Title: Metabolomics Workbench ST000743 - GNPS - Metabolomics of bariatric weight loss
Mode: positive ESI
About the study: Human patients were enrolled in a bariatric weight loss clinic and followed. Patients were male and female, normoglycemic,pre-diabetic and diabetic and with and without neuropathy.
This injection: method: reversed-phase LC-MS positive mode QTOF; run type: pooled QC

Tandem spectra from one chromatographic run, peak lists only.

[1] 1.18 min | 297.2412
MZ,RA
57.0712,3
121.0285,5
149.0229,100
150.0268,90
151.1130,3
205.0877,16
206.0898,27
233.2245,6
279.1606,6
279.1732,4
279.2321,24
280.1661,46
297.2448,25

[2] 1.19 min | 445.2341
MZ,RA
59.0627,100
316.1879,17
384.9725,12
385.3132,26
399.2113,6
400.2498,15
400.2610,12
409.3009,9
427.3414,29
428.3113,20

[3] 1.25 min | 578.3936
MZ,RA
184.0732,14
502.3287,6
520.3409,100
578.3931,15

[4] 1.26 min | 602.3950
MZ,RA
184.0730,11
526.3307,6
544.3409,100
602.3953,17

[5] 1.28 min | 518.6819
MZ,RA
86.0974,5
88.1111,5
103.0854,7
104.1077,34
119.0890,11
184.0739,100
335.2614,10
415.2092,42
421.3510,17
438.3829,9
455.1964,9
455.3092,12
456.1937,9
459.2381,47
483.3207,35
483.3698,37
500.3050,36
500.3228,5
500.3762,20
502.3558,3
516.3124,26
516.6632,10

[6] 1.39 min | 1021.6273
MZ,RA
496.3379,7
502.3484,3
520.3427,100
542.3257,3
543.3328,5
544.3406,22

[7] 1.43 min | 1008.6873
MZ,RA
459.2473,4
483.2528,3
496.3464,5
518.3234,38
519.3206,3
520.3417,27
542.3215,83
543.3324,4
544.3350,3
1008.6935,100

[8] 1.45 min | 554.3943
MZ,RA
184.0729,35
478.3298,4
496.3413,100
554.3946,18

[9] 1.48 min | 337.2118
MZ,RA
59.0626,100
279.0942,12
320.2868,4
337.2068,17

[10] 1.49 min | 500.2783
MZ,RA
81.0736,2
125.0041,2
184.0747,11
185.0779,5
186.0785,9
187.0715,3
187.0816,3
187.1500,3
337.2748,5
377.2681,2
399.1827,3
429.3734,2
439.2239,14
441.2331,3
447.3767,3
457.2328,50
459.1752,2
465.3688,3
482.3315,4
483.3748,4
483.4088,3
500.2797,100

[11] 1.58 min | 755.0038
MZ,RA
104.1070,4
184.0729,5
459.2509,13
478.3304,7
496.3389,71
518.3214,100

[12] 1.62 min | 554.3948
MZ,RA
184.0729,12
478.3303,8
496.3405,100
554.3942,14

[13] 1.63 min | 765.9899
MZ,RA
459.2498,20
518.3218,100
765.9893,29

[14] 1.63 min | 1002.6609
MZ,RA
496.3407,8
518.3239,4
534.2961,1
991.6760,30
992.6818,1
999.4627,1
1002.6609,100

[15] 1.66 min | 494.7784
MZ,RA
60.0854,10
86.1001,16
88.1143,55
130.0730,20
184.0740,85
319.2675,23
431.1786,27
431.2032,68
432.1757,71
437.2195,27
440.3697,45
441.3864,63
449.2058,27
459.3827,28
463.7659,37
473.2809,31
476.3760,100
477.3765,28
477.3919,38
478.3206,28
478.3410,75
494.7818,70

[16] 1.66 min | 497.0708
MZ,RA
86.0975,5
104.1077,25
105.1107,7
125.0000,8
184.0731,100
185.0761,35
313.2739,4
314.2776,9
420.2619,3
478.3305,6
479.3341,61

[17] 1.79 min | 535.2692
MZ,RA
59.0629,19
104.1072,15
105.1092,11
184.0733,7
255.1448,6
255.1637,6
384.1942,8
398.2258,5
435.1725,6
445.1968,5
464.3735,7
475.2123,8
476.2267,100
481.3747,5
482.3785,5
499.3768,5
500.3683,7
504.3386,5
505.7984,12
518.2611,70
518.3036,5
518.3942,30

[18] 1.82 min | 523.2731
MZ,RA
86.0972,4
104.1077,24
105.1106,7
124.9996,6
184.0734,100
185.0760,32
340.2926,7
446.2757,3
505.3494,68
521.6940,7

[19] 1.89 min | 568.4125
MZ,RA
184.0733,12
492.3474,5
510.3568,100
568.4075,19

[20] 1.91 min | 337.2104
MZ,RA
59.0625,100
89.0616,6
119.0236,3
151.0965,11
152.0983,9
167.0465,5
170.9951,5
185.0172,5
279.0912,6
319.1972,72
319.2784,6
320.2909,37
337.2144,70

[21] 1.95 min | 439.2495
MZ,RA
159.1168,3
267.2885,6
285.3001,4
319.1953,100
320.1971,6
379.2178,21
403.3614,3
421.2945,3
422.3611,9
439.2502,38

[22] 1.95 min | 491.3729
MZ,RA
117.0100,3
165.0316,6
183.0412,13
211.1296,3
229.0008,40
379.1114,5
435.1715,100
491.3720,37

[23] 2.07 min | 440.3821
MZ,RA
85.0257,4
89.0595,6
90.0649,2
133.0851,8
134.0872,6
135.0898,2
179.1191,2
191.1426,1
195.1239,4
196.1287,2
239.1472,19
240.1515,24
241.1554,30
320.1935,4
377.3403,8
380.2366,1
387.3235,11
397.2793,2
405.3356,12
422.2907,3
423.3574,34
440.3836,100

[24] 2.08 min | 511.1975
MZ,RA
86.0971,3
104.1072,19
105.1112,5
124.9997,5
184.0730,85
185.0753,29
328.2943,5
434.2771,3
455.1376,51
493.3476,47
511.2007,100

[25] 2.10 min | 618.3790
MZ,RA
88.1126,25
531.2767,2
618.3816,100

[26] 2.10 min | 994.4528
MZ,RA
377.0920,19
433.1543,52
489.2150,100
506.2438,43
546.3452,4
865.3063,19
921.3636,11
977.4282,23
994.4589,66

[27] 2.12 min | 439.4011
MZ,RA
89.0596,20
90.0633,3
133.0858,24
134.0888,10
177.1138,7
178.1158,3
195.1236,4
239.1487,100
240.1516,75
422.3559,92

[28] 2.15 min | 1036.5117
MZ,RA
397.2033,6
411.1895,3
531.2770,100
548.3030,54
1036.5189,46

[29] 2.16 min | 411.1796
MZ,RA
133.0622,41
177.1115,3
186.2193,4
261.1120,1
277.1035,3
296.1810,13
296.1951,5
310.1679,18
310.1921,3
326.0665,2
351.2018,11
351.2222,7
351.2405,7
352.1899,7
369.1277,8
376.3322,5
393.3190,9
394.3568,5
411.1749,100

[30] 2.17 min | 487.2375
MZ,RA
146.9870,1
149.0347,1
151.0506,3
176.9937,1
179.0018,1
197.0132,1
217.0992,8
235.1085,20
281.0696,15
427.2304,2
431.1626,1
431.1809,1
443.2527,1
443.3137,1
444.2614,1
452.3847,1
470.4051,2
487.2348,100

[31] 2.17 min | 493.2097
MZ,RA
215.1421,6
223.0515,7
271.2061,8
279.1132,9
321.0296,14
335.1778,23
377.0891,31
433.1565,100
476.3804,6
493.2144,10

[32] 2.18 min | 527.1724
MZ,RA
133.0887,2
184.0735,7
185.0729,3
186.0768,5
223.0538,5
327.1953,3
454.1092,2
454.1311,4
457.1521,3
471.1173,4
509.1855,2
510.1919,58
510.3957,3
527.1749,100

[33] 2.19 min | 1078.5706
MZ,RA
397.2017,6
411.1780,3
531.2754,100
546.3559,5
547.3604,6
548.3010,48
589.3301,8
590.3307,12
1078.5787,65

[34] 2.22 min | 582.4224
MZ,RA
184.0731,31
506.3634,3
524.3732,100
582.4255,21

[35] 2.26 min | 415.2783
MZ,RA
119.0862,4
295.1947,100
296.1992,3
313.2076,5
355.2182,24
415.2820,23

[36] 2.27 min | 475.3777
MZ,RA
295.1949,100
313.2100,6
355.2159,50
415.2724,7
457.3651,3
475.3767,31

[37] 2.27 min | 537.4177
MZ,RA
59.0635,8
184.0720,43
185.0828,10
222.1685,9
223.1768,14
241.1900,10
277.2203,8
279.2296,39
287.1575,32
297.2399,14
348.2943,9
405.3826,13
466.3734,36
484.3813,31
501.3870,21
501.4044,11
502.4018,58
519.3459,18
519.3870,39
519.4299,38
520.4060,100
520.4373,41

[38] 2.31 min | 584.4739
MZ,RA
89.0603,3
133.0851,6
177.1133,4
184.0724,1
283.1771,1
327.1996,1
371.2280,31
508.3739,1
525.3788,4
526.3779,24
554.3424,1
567.4518,5
584.4756,100

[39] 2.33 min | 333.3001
MZ,RA
91.0556,8
139.1143,8
151.0940,15
151.1093,7
185.1167,19
186.1176,24
235.1544,13
237.1531,9
241.1811,19
241.2672,15
242.1907,38
280.2449,8
284.2290,44
284.2629,10
297.2522,18
298.1874,18
298.2483,8
301.2405,6
303.1956,8
316.1732,6
316.1897,18
316.2569,100

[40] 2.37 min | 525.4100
MZ,RA
86.0979,5
104.1075,28
105.1107,9
124.9999,7
184.0734,100
185.0765,41
258.1110,4
342.3090,11
448.2906,5
507.3658,93
523.7017,8

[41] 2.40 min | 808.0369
MZ,RA
487.2817,17
546.3530,100
808.0360,34

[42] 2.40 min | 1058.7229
MZ,RA
487.2817,1
524.3719,6
538.3916,1
546.3498,4
797.0468,1
1047.7394,27
1048.7554,2
1058.7239,100

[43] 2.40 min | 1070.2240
MZ,RA
487.2782,16
488.2800,2
546.3536,75
547.3591,29
1070.2206,100

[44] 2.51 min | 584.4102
MZ,RA
219.1741,100
220.1777,76
526.3821,7
567.4576,8

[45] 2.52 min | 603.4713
MZ,RA
321.2109,60
339.2188,2
542.2226,2
603.4725,100

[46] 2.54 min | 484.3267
MZ,RA
88.1125,2
311.3364,1
312.3143,6
321.2153,2
321.2361,1
333.2768,2
341.3113,4
342.3109,6
343.3152,32
343.3393,4
413.3454,1
423.2596,2
423.2842,3
424.2620,2
431.3543,1
431.3879,2
449.4016,4
466.3246,16
466.3523,3
467.3747,1
467.4021,2
484.3320,100

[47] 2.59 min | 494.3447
MZ,RA
131.0869,3
209.1571,4
217.2026,4
235.1633,4
240.0912,4
280.1127,4
297.2852,3
299.2719,3
305.2580,4
331.2774,5
339.2820,5
343.2766,5
405.3403,5
423.3632,4
431.3923,22
435.2727,9
441.3736,58
458.3733,4
459.3851,28
459.4095,14
476.2213,7
477.3917,100

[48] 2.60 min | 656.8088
MZ,RA
525.1813,6
527.1870,7
581.2438,27
582.2526,7
583.2484,35
584.2552,3
637.3075,91
639.3156,100
640.3190,10
648.2969,4
654.3404,16
656.8114,30

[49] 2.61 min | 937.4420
MZ,RA
301.1413,36
659.2908,92
937.4426,100

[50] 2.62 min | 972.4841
MZ,RA
581.2448,14
637.3090,100
638.3110,5
654.3350,35
972.4850,34

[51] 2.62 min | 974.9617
MZ,RA
581.2433,12
637.3071,100
638.3091,9
639.3151,5
640.3090,3
654.3348,21
655.3422,3
659.2907,73
966.4576,5
974.9612,93

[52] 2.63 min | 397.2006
MZ,RA
107.0842,4
119.0867,50
133.0613,7
135.0799,10
145.0996,3
157.0995,3
207.1030,9
263.1273,22
263.1484,5
337.3009,4
380.3230,10
397.2013,100

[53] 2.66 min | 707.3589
MZ,RA
71.0616,15
581.2322,1
637.2946,2
637.3212,2
654.3336,1
656.7871,3
656.8307,1
659.2936,1
707.3592,100

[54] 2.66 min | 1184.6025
MZ,RA
397.2022,5
531.2749,100
548.3022,11
637.3062,11
654.3289,3
1184.6069,65

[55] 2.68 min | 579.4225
MZ,RA
59.0662,3
177.1125,5
301.1415,100
543.4597,5
561.4880,28
570.8989,6
570.9222,9
577.6782,3
579.4218,37

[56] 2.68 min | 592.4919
MZ,RA
265.2167,4
279.2318,7
291.2306,4
389.3444,8
403.3580,20
449.3593,4
461.3631,4
475.3849,9
521.4446,8
539.4525,13
557.4557,100
575.4631,83
592.4878,52

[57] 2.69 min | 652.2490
MZ,RA
184.0782,6
579.2149,3
635.2910,100

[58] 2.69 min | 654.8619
MZ,RA
337.0241,4
393.0865,4
525.1824,13
581.2438,45
582.2474,15
637.3074,100
638.3110,46

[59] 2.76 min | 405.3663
MZ,RA
59.0623,100
69.0745,10
127.0698,7
138.9641,3
149.0229,4
163.1580,4
173.1296,4
300.9339,5
347.2347,5
370.2922,6
387.3783,12
388.1823,6
388.1979,35
388.3317,12

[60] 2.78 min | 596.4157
MZ,RA
137.0585,13
279.2271,3
403.3585,61
427.3593,2
468.3647,5
525.4635,5
538.3792,3
543.3707,13
543.4774,12
560.4656,2
561.4894,35
578.4927,6
579.5042,12
596.4201,100
